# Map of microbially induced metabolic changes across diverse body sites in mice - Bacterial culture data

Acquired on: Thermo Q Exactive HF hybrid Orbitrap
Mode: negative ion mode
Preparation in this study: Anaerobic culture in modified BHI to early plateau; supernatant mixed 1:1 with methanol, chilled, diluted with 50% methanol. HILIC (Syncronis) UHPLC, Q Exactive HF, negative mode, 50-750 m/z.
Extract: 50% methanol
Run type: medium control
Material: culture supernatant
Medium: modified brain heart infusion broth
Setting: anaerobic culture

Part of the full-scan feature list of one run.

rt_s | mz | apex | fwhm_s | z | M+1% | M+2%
526 | 57.975 | 5.1e4 | 9 | - | - | -
526 | 216.853 | 4.6e4 | 4 | - | - | -
526 | 287.993 | 3.8e4 | 4 | - | - | -
526 | 504.145 | 3.1e4 | 5 | 1 | 16 | -
526 | 260.124 | 3.0e4 | 4 | - | - | -
526 | 180.930 | 2.3e4 | 5 | - | - | -
526 | 402.197 | 2.1e4 | 4 | - | - | -
526 | 145.014 | 2.0e4 | 6 | - | - | -
526 | 149.045 | 2.0e4 | 6 | - | - | -
526 | 224.881 | 1.6e4 | 4 | - | - | -
526 | 186.933 | 1.4e4 | 6 | - | - | -
526 | 314.904 | 1.4e4 | 4 | - | - | -
526 | 251.876 | 1.4e4 | 4 | - | - | -
526 | 185.946 | 1.4e4 | 4 | - | - | -
526 | 119.975 | 1.4e4 | 6 | - | - | -
526 | 133.014 | 1.3e4 | 5 | - | - | -
526 | 101.024 | 1.3e4 | 8 | - | - | -
526 | 330.869 | 1.1e4 | 3 | - | - | -
526 | 179.884 | 1.1e4 | 4 | - | - | -
526 | 195.886 | 1.1e4 | 3 | - | - | -
526 | 333.998 | 1.1e4 | 5 | - | - | -
527 | 117.928 | 8.8e4 | 21 | - | - | -
527 | 61.988 | 8.1e4 | 8 | - | - | -
527 | 208.916 | 7.5e4 | 4 | - | - | -
527 | 251.912 | 6.4e4 | 6 | - | - | -
527 | 278.897 | 3.9e4 | 4 | - | - | -
527 | 134.864 | 3.0e4 | 5 | - | - | -
527 | 403.134 | 2.1e4 | 6 | - | - | -
527 | 248.908 | 1.5e4 | 5 | - | - | -
527 | 306.967 | 1.2e4 | 5 | - | - | -
527 | 229.951 | 1.1e4 | 34 | - | - | -
528 | 165.018 | 8.1e4 | 8 | 1 | 8 | -
528 | 275.123 | 7.4e4 | 2 | - | - | -
528 | 178.948 | 6.7e4 | 7 | - | - | -
528 | 296.064 | 5.6e4 | 8 | 1 | 10 | 29
528 | 304.912 | 4.4e4 | 5 | - | - | -
528 | 242.942 | 4.1e4 | 8 | - | - | -
528 | 215.066 | 2.8e4 | 6 | - | - | -
528 | 531.192 | 2.2e4 | 4 | 1 | 22 | -
528 | 515.317 | 2.2e4 | 3 | - | - | -
528 | 503.208 | 2.0e4 | 2 | - | - | -
528 | 549.177 | 1.8e4 | 3 | - | - | -
528 | 164.926 | 1.7e4 | 6 | - | - | -
528 | 550.189 | 1.7e4 | 3 | 2 | 51 | -
528 | 310.878 | 1.1e4 | 4 | - | - | -
528 | 171.910 | 7.7e4 | 10 | - | - | -
528 | 118.966 | 1.1e4 | 8 | - | - | -
529 | 282.156 | 7.8e4 | 4 | - | - | -
529 | 118.926 | 2.3e4 | 68 | - | - | -
530 | 117.928 | 9.4e4 | 21 | 1 | 7 | -
530 | 114.934 | 4.0e4 | 49 | - | - | -
530 | 117.919 | 4.0e4 | 4 | - | - | -
531 | 175.959 | 7.8e4 | 8 | - | - | -
531 | 273.192 | 2.7e4 | 3 | - | - | -
531 | 301.198 | 2.1e4 | 3 | - | - | -
531 | 100.914 | 1.4e4 | 6 | - | - | -
531 | 96.987 | 1.2e4 | 5 | - | - | -
531 | 398.250 | 1.1e4 | 2 | - | - | -
533 | 100.914 | 1.8e4 | 5 | - | - | -
534 | 243.967 | 8.4e4 | 22 | - | - | -
534 | 188.949 | 2.8e4 | 17 | - | - | -
534 | 530.292 | 1.4e4 | 3 | - | - | -
534 | 245.946 | 1.6e4 | 27 | - | - | -
534 | 273.977 | 1.6e4 | 23 | - | - | -
534 | 146.927 | 1.4e4 | 4 | - | - | -
535 | 100.914 | 2.2e4 | 3 | - | - | -
536 | 145.931 | 4.7e4 | 39 | - | - | -
536 | 115.943 | 1.9e4 | 22 | 1 | 12 | -
536 | 172.946 | 1.5e4 | 20 | - | - | -
536 | 569.681 | 1.3e4 | 7 | 2 | 50 | -
537 | 102.931 | 9.6e4 | 18 | 1 | 3 | -
537 | 100.926 | 5.5e4 | 8 | - | - | -
537 | 100.952 | 2.3e4 | 11 | - | - | -
537 | 244.967 | 1.1e4 | 18 | - | - | -
537 | 157.967 | 1.9e4 | 31 | - | - | -
538 | 100.926 | 4.4e4 | 4 | - | - | -
538 | 578.686 | 3.5e4 | 5 | 2 | 46 | -
539 | 202.957 | 1.1e4 | 28 | - | - | -
539 | 173.962 | 1.1e4 | 29 | - | - | -
540 | 117.924 | 2.5e4 | 78 | - | - | -
540 | 134.864 | 3.8e4 | 8 | - | - | -
541 | 331.106 | 2.3e4 | 12 | - | - | -
541 | 119.924 | 1.3e4 | 14 | - | - | -
542 | 115.897 | 2.1e4 | 4 | - | - | -
544 | 134.865 | 2.8e4 | 8 | - | - | -
544 | 136.862 | 1.6e4 | 8 | - | - | -
544 | 100.926 | 6.9e4 | 11 | - | - | -
545 | 146.921 | 5.7e4 | 81 | - | - | -
545 | 146.927 | 2.1e4 | 18 | - | - | -
547 | 115.897 | 1.9e4 | 8 | - | - | -
548 | 117.918 | 8.4e4 | 77 | - | - | -
548 | 331.106 | 2.1e4 | 7 | - | - | -
548 | 145.926 | 2.1e4 | 77 | - | - | -
548 | 101.924 | 1.5e4 | 72 | - | - | -
549 | 101.941 | 2.9e4 | 16 | - | - | -
550 | 183.933 | 6.5e4 | 50 | - | - | -
550 | 132.867 | 6.3e4 | 5 | - | - | -
550 | 116.035 | 3.1e4 | 116 | - | - | -
550 | 102.931 | 9.6e4 | 49 | 1 | 2 | -
550 | 100.952 | 2.4e4 | 21 | - | - | -
550 | 144.955 | 1.2e4 | 25 | - | - | -
551 | 286.093 | 1.2e4 | 75 | - | - | -
552 | 119.924 | 1.6e4 | 49 | - | - | -
553 | 158.900 | 1.3e4 | 29 | - | - | -
554 | 100.926 | 6.1e4 | 12 | - | - | -
554 | 97.931 | 3.0e4 | 47 | - | - | -
556 | 102.937 | 1.9e4 | 69 | - | - | -
556 | 83.930 | 1.5e4 | 24 | - | - | -
556 | 100.926 | 6.1e4 | 3 | - | - | -
557 | 100.914 | 2.2e4 | 20 | - | - | -
557 | 144.890 | 1.1e4 | 32 | - | - | -
558 | 100.914 | 1.2e4 | 8 | - | - | -
559 | 144.955 | 1.1e4 | 9 | - | - | -
559 | 115.897 | 1.8e4 | 9 | - | - | -
559 | 83.930 | 1.5e4 | 8 | - | - | -
560 | 116.035 | 2.9e4 | 6 | - | - | -
562 | 174.925 | 1.3e4 | 107 | 1 | 20 | -
562 | 100.926 | 5.5e4 | 6 | - | - | -
562 | 114.934 | 3.2e4 | 12 | - | - | -
563 | 146.927 | 2.0e4 | 44 | - | - | -
563 | 155.873 | 1.3e4 | 45 | - | - | -
564 | 142.928 | 9.9e4 | 81 | - | - | -
564 | 166.053 | 1.3e4 | 47 | - | - | -
565 | 115.897 | 1.7e4 | 7 | - | - | -
565 | 100.926 | 6.5e4 | 8 | 1 | 6 | -
565 | 160.935 | 1.7e4 | 93 | - | - | -
566 | 189.920 | 2.7e4 | 97 | - | - | -
567 | 144.891 | 1.1e4 | 25 | - | - | -
568 | 331.103 | 1.3e4 | 10 | - | - | -
569 | 96.969 | 6.2e4 | 7 | - | - | -
569 | 100.952 | 2.1e4 | 10 | - | - | -
569 | 224.802 | 1.9e4 | 77 | - | - | -
569 | 331.106 | 2.0e4 | 11 | - | - | -
570 | 129.936 | 3.2e4 | 103 | - | - | -
570 | 101.941 | 3.1e4 | 17 | - | - | -
571 | 145.931 | 2.5e4 | 9 | - | - | -
571 | 117.055 | 1.1e4 | 96 | - | - | -
572 | 116.035 | 3.1e4 | 10 | - | - | -
572 | 158.900 | 1.1e4 | 24 | - | - | -
573 | 114.934 | 3.1e4 | 11 | - | - | -
573 | 100.952 | 1.7e4 | 5 | - | - | -
575 | 100.926 | 4.9e4 | 4 | - | - | -
575 | 96.969 | 4.8e4 | 9 | - | - | -
575 | 132.900 | 3.0e4 | 92 | - | - | -
575 | 83.930 | 1.3e4 | 12 | - | - | -
578 | 128.928 | 3.4e4 | 98 | - | - | -
578 | 100.914 | 2.0e4 | 5 | - | - | -
578 | 145.931 | 2.4e4 | 11 | - | - | -
579 | 100.926 | 5.6e4 | 16 | - | - | -
579 | 312.835 | 4.3e4 | 69 | 1 | 2 | -
579 | 328.808 | 3.4e4 | 72 | - | - | -
579 | 331.106 | 1.6e4 | 5 | - | - | -
579 | 179.891 | 1.3e4 | 77 | - | - | -
581 | 144.955 | 1.1e4 | 24 | - | - | -
581 | 352.852 | 1.1e4 | 78 | - | - | -
582 | 114.933 | 2.6e4 | 5 | - | - | -
582 | 100.914 | 1.8e4 | 8 | - | - | -
582 | 121.904 | 1.6e4 | 102 | - | - | -
583 | 137.891 | 1.9e4 | 74 | - | - | -
583 | 331.106 | 1.8e4 | 14 | - | - | -
583 | 136.892 | 1.4e4 | 104 | - | - | -
583 | 83.930 | 1.2e4 | 27 | - | - | -
583 | 313.835 | 1.1e4 | 64 | - | - | -
584 | 100.952 | 1.8e4 | 8 | - | - | -
585 | 100.926 | 4.8e4 | 10 | - | - | -
586 | 117.928 | 6.2e4 | 22 | - | - | -
586 | 119.907 | 4.5e4 | 93 | - | - | -
586 | 96.969 | 3.7e4 | 17 | - | - | -
587 | 100.926 | 4.6e4 | 3 | - | - | -
587 | 114.934 | 2.7e4 | 8 | - | - | -
587 | 97.931 | 2.3e4 | 17 | - | - | -
587 | 100.952 | 1.8e4 | 4 | - | - | -
587 | 179.055 | 1.5e4 | 3 | - | - | -
589 | 100.952 | 1.7e4 | 5 | - | - | -
590 | 102.019 | 1.2e4 | 194 | - | - | -
591 | 116.035 | 3.6e4 | 33 | - | - | -
594 | 144.066 | 1.6e4 | 237 | - | - | -
596 | 100.926 | 4.3e4 | 7 | - | - | -
596 | 331.106 | 1.5e4 | 23 | - | - | -
597 | 114.933 | 2.3e4 | 7 | - | - | -
597 | 145.931 | 1.8e4 | 15 | - | - | -
598 | 97.931 | 2.1e4 | 14 | - | - | -
599 | 100.926 | 3.5e4 | 4 | - | - | -
600 | 101.941 | 2.1e4 | 5 | - | - | -
601 | 100.926 | 4.2e4 | 11 | - | - | -
601 | 137.891 | 1.7e4 | 42 | - | - | -
601 | 100.914 | 1.4e4 | 5 | - | - | -
602 | 207.836 | 5.4e4 | 19 | - | - | -
603 | 96.969 | 2.4e4 | 8 | - | - | -
605 | 195.050 | 1.5e4 | 49 | - | - | -
605 | 100.914 | 1.2e4 | 13 | - | - | -
605 | 115.897 | 1.1e4 | 19 | - | - | -
608 | 116.035 | 2.8e4 | 17 | - | - | -
608 | 114.933 | 2.2e4 | 14 | - | - | -
610 | 100.926 | 3.1e4 | 7 | - | - | -
613 | 142.928 | 5.4e4 | 3 | - | - | -
613 | 96.969 | 2.1e4 | 14 | - | - | -
616 | 117.919 | 4.1e4 | 10 | - | - | -
616 | 146.923 | 3.1e4 | 12 | 1 | 7 | -
616 | 97.931 | 1.6e4 | 12 | - | - | -
617 | 142.928 | 5.5e4 | 45 | - | - | -
617 | 117.928 | 3.8e4 | 6 | 1 | 9 | 24
622 | 225.896 | 2.6e4 | 116 | - | - | -
623 | 101.941 | 1.4e4 | 3 | - | - | -
624 | 100.926 | 2.7e4 | 3 | - | - | -
624 | 125.873 | 2.3e4 | 99 | - | - | -
624 | 97.931 | 1.3e4 | 32 | - | - | -
625 | 217.864 | 4.1e4 | 102 | 1 | 3 | -
625 | 331.106 | 1.1e4 | 35 | - | - | -
628 | 117.928 | 3.2e4 | 12 | - | - | -
629 | 96.969 | 1.5e4 | 6 | - | - | -
631 | 146.923 | 3.3e4 | 19 | - | - | -
631 | 205.839 | 7.6e4 | 106 | - | - | -
631 | 114.933 | 1.4e4 | 25 | - | - | -
632 | 207.836 | 7.8e4 | 89 | 1 | 3 | 31
632 | 215.867 | 6.5e4 | 109 | - | - | -
635 | 127.870 | 1.5e4 | 89 | - | - | -
638 | 116.035 | 2.4e4 | 7 | - | - | -
640 | 96.969 | 1.4e4 | 25 | - | - | -
645 | 117.918 | 2.7e4 | 3 | - | - | -
646 | 101.941 | 1.1e4 | 11 | - | - | -
649 | 116.035 | 2.3e4 | 8 | 1 | 6 | -
649 | 100.926 | 1.4e4 | 3 | - | - | -
652 | 116.035 | 2.2e4 | 7 | - | - | -
653 | 197.807 | 4.7e4 | 61 | - | - | -
653 | 195.810 | 3.6e4 | 52 | - | - | -
654 | 257.818 | 1.3e4 | 9 | - | - | -
654 | 114.933 | 1.2e4 | 4 | - | - | -
656 | 119.907 | 2.6e4 | 16 | - | - | -
656 | 199.804 | 2.2e4 | 63 | - | - | -
662 | 142.928 | 3.8e4 | 4 | - | - | -
662 | 146.923 | 2.9e4 | 26 | - | - | -
663 | 100.925 | 2.0e4 | 10 | - | - | -
663 | 119.907 | 2.6e4 | 53 | - | - | -
663 | 116.035 | 2.2e4 | 8 | - | - | -
663 | 96.969 | 1.2e4 | 6 | - | - | -
666 | 100.926 | 1.7e4 | 3 | - | - | -
667 | 114.933 | 1.2e4 | 33 | - | - | -
669 | 117.918 | 3.0e4 | 33 | - | - | -
669 | 100.925 | 1.8e4 | 4 | - | - | -
670 | 116.035 | 2.1e4 | 8 | - | - | -
670 | 100.926 | 1.2e4 | 3 | - | - | -
678 | 116.035 | 2.3e4 | 12 | - | - | -
681 | 117.918 | 2.7e4 | 5 | - | - | -
681 | 128.928 | 2.0e4 | 64 | - | - | -
682 | 117.928 | 2.5e4 | 6 | - | - | -
686 | 100.926 | 1.7e4 | 4 | - | - | -
691 | 117.928 | 2.5e4 | 4 | - | - | -
692 | 331.106 | 1.1e4 | 6 | 1 | 16 | -
696 | 117.928 | 2.6e4 | 11 | - | - | -
697 | 100.925 | 1.8e4 | 9 | - | - | -
700 | 100.926 | 1.4e4 | 4 | - | - | -
710 | 117.928 | 2.4e4 | 11 | - | - | -
712 | 117.918 | 3.0e4 | 34 | - | - | -
713 | 146.923 | 3.5e4 | 48 | - | - | -
714 | 116.035 | 1.8e4 | 7 | - | - | -
